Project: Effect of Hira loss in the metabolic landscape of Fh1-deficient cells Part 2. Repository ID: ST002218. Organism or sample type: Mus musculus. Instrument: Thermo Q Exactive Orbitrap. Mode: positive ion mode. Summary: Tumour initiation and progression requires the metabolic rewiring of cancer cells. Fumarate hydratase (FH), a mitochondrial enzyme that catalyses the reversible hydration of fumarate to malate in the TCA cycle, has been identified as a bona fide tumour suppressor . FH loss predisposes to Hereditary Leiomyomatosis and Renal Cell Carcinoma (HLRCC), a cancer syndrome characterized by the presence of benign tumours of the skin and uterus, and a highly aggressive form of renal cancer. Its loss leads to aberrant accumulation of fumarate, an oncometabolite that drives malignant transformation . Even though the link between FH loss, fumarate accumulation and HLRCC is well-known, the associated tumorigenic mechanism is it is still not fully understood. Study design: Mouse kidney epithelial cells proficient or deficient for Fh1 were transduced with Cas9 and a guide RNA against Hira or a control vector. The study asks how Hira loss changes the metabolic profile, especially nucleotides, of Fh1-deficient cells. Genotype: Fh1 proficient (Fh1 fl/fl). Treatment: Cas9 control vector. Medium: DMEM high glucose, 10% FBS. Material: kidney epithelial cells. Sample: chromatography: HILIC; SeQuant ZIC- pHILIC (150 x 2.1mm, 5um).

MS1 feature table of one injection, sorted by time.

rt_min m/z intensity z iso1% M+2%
15.42 382.200 2.2e5 - - -
15.44 425.214 1.4e5 - - -
15.50 354.035 1.4e5 - - -
15.53 252.163 3.7e5 2 27 -
15.55 98.984 7.5e5 - - -
15.57 332.999 4.2e5 - - -
15.57 97.991 1.2e5 - - -
15.59 157.170 4.8e5 - - -
15.61 175.093 2.1e5 - - -
15.63 175.182 2.5e5 - - -
15.63 348.028 1.4e5 - - -
15.65 98.984 7.2e5 - - -
15.65 129.139 6.3e5 - - -
15.65 368.196 5.3e5 - - -
15.65 391.284 2.5e5 - - -
15.65 709.015 2.4e5 - - -
15.65 710.077 2.1e5 - - -
15.65 597.294 2.0e5 - - -
15.65 763.477 1.9e5 - - -
15.65 117.091 1.7e5 - - -
15.65 70.064 1.5e5 - - -
15.65 145.108 1.2e5 - - -
15.65 343.211 1.2e5 - - -
15.67 197.101 1.2e6 1 8 -
15.67 116.071 5.2e5 - - -
15.67 147.168 5.0e5 - - -
15.67 349.230 4.1e5 - - -
15.67 295.077 3.7e5 - - -
15.67 317.060 2.9e5 - - -
15.67 371.212 1.7e5 - - -
15.67 830.947 1.6e5 - - -
15.69 130.097 7.7e5 - - -
15.69 158.092 7.3e5 - - -
15.69 203.223 1.9e5 - - -
15.69 146.081 1.6e5 - - -
15.69 709.933 1.5e5 - - -
15.69 157.108 1.4e5 - - -
15.72 618.073 3.1e5 - - -
15.72 219.083 2.7e5 - - -
15.72 112.112 2.2e5 - - -
